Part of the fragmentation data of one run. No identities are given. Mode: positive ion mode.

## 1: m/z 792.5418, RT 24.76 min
# Vs (above 50% of base peak)
335.2573
# S (15-50%)
261.2208, 336.2612, 613.4798, 614.4875
# M (4-15%)
135.1168, 243.2095, 259.2057, 333.2442, 334.2441, 337.2754, 595.4594, 596.4975, 615.5277
# W (below 4%)
95.0842, 123.1253, 262.2289, 263.2392, 335.4097, 338.2779, 539.4648, 595.5764

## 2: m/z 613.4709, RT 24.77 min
# Vs (above 50% of base peak)
613.4800
# S (15-50%)
335.2556
# M (4-15%)
109.0995, 137.1379, 149.1379, 203.1454, 232.2208, 241.2028, 243.2591, 259.1998, 261.2230, 265.2005, 333.2420, 337.2850, 374.2610, 464.3367, 519.3637, 531.5033, 557.4072, 595.4547, 596.4919, 611.7349

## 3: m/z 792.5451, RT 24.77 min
# Vs (above 50% of base peak)
335.2582
# S (15-50%)
261.2284, 336.2589, 337.2709, 613.4797, 614.4791
# M (4-15%)
81.0667, 259.2018, 262.2665, 333.2481, 595.4875, 596.4810, 615.4777
# W (below 4%)
107.0864, 136.1646, 149.1267, 243.2251, 317.2440, 338.2780, 497.3052, 529.4620, 614.7227

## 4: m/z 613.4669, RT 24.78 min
# Vs (above 50% of base peak)
613.4753
# S (15-50%)
337.2686
# M (4-15%)
81.0702, 93.0672, 95.0865, 97.1006, 149.1348, 159.1311, 185.1320, 229.1976, 259.2045, 261.2193, 262.2233, 329.2933, 333.2418, 335.2573, 335.3054, 464.2166, 521.4200, 543.4025, 595.4704, 596.4821

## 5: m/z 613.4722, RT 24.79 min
# Vs (above 50% of base peak)
613.4802
# S (15-50%)
335.2554
# M (4-15%)
95.0856, 109.1072, 121.1015, 135.1158, 159.1122, 213.1548, 227.2004, 231.2165, 241.1926, 251.1704, 255.1845, 259.2032, 260.1993, 261.2200, 333.2445, 337.2698, 489.3708, 521.4627, 543.4030, 595.4814

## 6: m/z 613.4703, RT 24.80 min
# Vs (above 50% of base peak)
613.4765
# S (15-50%)
335.2619
# M (4-15%)
81.0666, 83.0904, 93.0870, 95.0798, 109.0977, 121.1012, 131.0929, 161.1278, 231.2180, 259.2035, 261.2204, 279.2788, 309.2721, 333.2419, 336.2782, 337.2701, 338.2639, 521.4584, 595.4641, 596.4677

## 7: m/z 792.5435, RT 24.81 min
# Vs (above 50% of base peak)
335.2580, 613.4814
# S (15-50%)
261.2234, 333.2397, 336.2606, 337.2729, 595.4758, 614.4747
# M (4-15%)
95.0842, 99.0547, 199.1190, 241.2000, 259.2073, 263.2271, 279.2118, 307.2276, 334.2463, 338.2933, 596.4630, 596.5239, 614.6174, 615.5275

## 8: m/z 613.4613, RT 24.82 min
# Vs (above 50% of base peak)
259.2023, 335.2546, 335.2979, 337.2738, 595.4695, 596.4802
# S (15-50%)
79.0620, 107.0869, 109.0990, 121.1006, 123.1211, 147.1163, 167.1439, 261.2181, 309.2170, 319.2044, 333.2332, 336.2548, 349.2784, 387.2734, 518.4361, 544.4153

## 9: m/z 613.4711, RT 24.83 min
# Vs (above 50% of base peak)
613.4789
# S (15-50%)
149.1304, 261.2227, 333.2483, 335.2702
# M (4-15%)
97.1002, 123.1193, 137.1355, 186.2285, 259.2095, 273.2185, 295.2150, 297.2090, 310.2817, 337.2771, 517.3911, 521.4857, 595.4758, 596.4555, 601.0885

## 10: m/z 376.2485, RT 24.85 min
# Vs (above 50% of base peak)
292.2053, 293.1791, 302.1976
# S (15-50%)
85.0592, 209.1312, 320.1881, 362.6588

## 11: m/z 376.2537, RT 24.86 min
# Vs (above 50% of base peak)
292.2034, 302.1847, 303.1725
# S (15-50%)
126.0773, 275.1722, 279.1023, 293.1836, 358.2559

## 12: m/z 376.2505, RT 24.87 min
# Vs (above 50% of base peak)
292.1975, 302.1903
# S (15-50%)
85.0584, 209.1256, 292.2523, 358.2461

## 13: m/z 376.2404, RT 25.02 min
# Vs (above 50% of base peak)
293.1914, 302.1872
# S (15-50%)
241.0542, 374.2745

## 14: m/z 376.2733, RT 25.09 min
# Vs (above 50% of base peak)
125.0676, 209.1311, 292.2440, 293.1815, 294.1853, 302.1830
# S (15-50%)
292.2011

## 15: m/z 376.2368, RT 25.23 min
# Vs (above 50% of base peak)
209.1324, 292.1976, 293.1892, 302.1937
# S (15-50%)
275.1718

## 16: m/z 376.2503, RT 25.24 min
# Vs (above 50% of base peak)
292.1969, 293.1966, 302.1840, 303.1899
# S (15-50%)
126.0490, 206.0639, 209.1323, 218.1202

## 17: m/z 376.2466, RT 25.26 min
# Vs (above 50% of base peak)
292.1967, 302.1873
# S (15-50%)
207.9888, 209.1294, 292.2503, 293.1883, 303.2014, 359.2694

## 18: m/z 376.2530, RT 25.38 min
# Vs (above 50% of base peak)
209.1228, 292.2006, 293.1895, 302.1858
# S (15-50%)
294.2016, 358.2319

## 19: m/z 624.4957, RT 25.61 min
# Vs (above 50% of base peak)
259.2068, 313.2718, 333.2412
# S (15-50%)
241.1936, 314.2725, 334.2437, 589.4852
# M (4-15%)
81.0685, 107.0941, 133.1053, 147.1169, 161.1602, 231.2042, 239.2325, 242.2321, 260.2185, 315.2638, 335.2527, 349.2997, 350.2305, 572.4581, 590.4842

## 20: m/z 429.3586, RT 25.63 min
# Vs (above 50% of base peak)
165.0908
# M (4-15%)
81.0741, 85.1034, 99.0450, 163.1091, 177.0959, 191.1068, 205.1245, 219.1367, 289.1998, 303.2325, 373.2990, 374.3362, 383.3458

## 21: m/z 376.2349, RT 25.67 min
# Vs (above 50% of base peak)
293.1879, 302.1796
# S (15-50%)
209.1199, 209.1496, 294.2590

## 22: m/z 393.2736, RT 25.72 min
# Vs (above 50% of base peak)
376.2593
# S (15-50%)
377.2651
# W (below 4%)
293.1929, 378.2551

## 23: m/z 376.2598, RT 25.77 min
# Vs (above 50% of base peak)
376.2571
# M (4-15%)
292.2037, 293.1794, 302.1874
# W (below 4%)
358.3018

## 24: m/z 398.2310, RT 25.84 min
# Vs (above 50% of base peak)
398.2417

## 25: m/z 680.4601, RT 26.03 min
# Vs (above 50% of base peak)
663.4518
# S (15-50%)
607.3925, 608.3846, 664.4512
# M (4-15%)
177.1170, 551.3241, 551.3811, 608.5096, 609.3851, 665.4637

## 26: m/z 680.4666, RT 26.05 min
# Vs (above 50% of base peak)
607.3881, 663.4453, 664.4539
# S (15-50%)
608.3970, 664.5771
# M (4-15%)
386.3356, 495.2704, 551.3217, 552.3093, 609.3950, 664.6655, 665.4735, 666.4341

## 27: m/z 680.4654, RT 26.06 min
# Vs (above 50% of base peak)
663.4485
# S (15-50%)
607.3946, 664.4573
# M (4-15%)
495.2501, 551.3233, 552.3249, 608.3953, 665.4549
# W (below 4%)
609.3950, 664.6567, 664.8965, 666.4700

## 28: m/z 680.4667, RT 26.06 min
# Vs (above 50% of base peak)
663.4550
# S (15-50%)
607.3981, 664.4515
# M (4-15%)
551.3242, 551.4363, 552.3077, 608.4214, 665.4697
# W (below 4%)
501.4008, 645.4507, 664.6765

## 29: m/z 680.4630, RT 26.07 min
# Vs (above 50% of base peak)
663.4524, 664.4513
# S (15-50%)
607.3914
# M (4-15%)
135.1164, 551.3199, 551.4026, 607.5558, 608.3950, 608.4503, 663.6589, 665.4631
# W (below 4%)
495.2645, 609.3490, 609.3989, 664.7455

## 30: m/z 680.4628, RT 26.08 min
# Vs (above 50% of base peak)
663.4498
# S (15-50%)
607.3879, 608.3931, 664.4523
# M (4-15%)
495.2272, 495.2926, 551.3259, 607.5234, 663.6655, 665.4785
# W (below 4%)
353.2284, 552.3170, 553.3137, 605.6518, 608.3025, 646.7856

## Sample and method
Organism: Eremophila glabra
Acquired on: micrOTOF-Q II
Setting: eremean
Material: leaf extract
Phylogenetic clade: h14
Project: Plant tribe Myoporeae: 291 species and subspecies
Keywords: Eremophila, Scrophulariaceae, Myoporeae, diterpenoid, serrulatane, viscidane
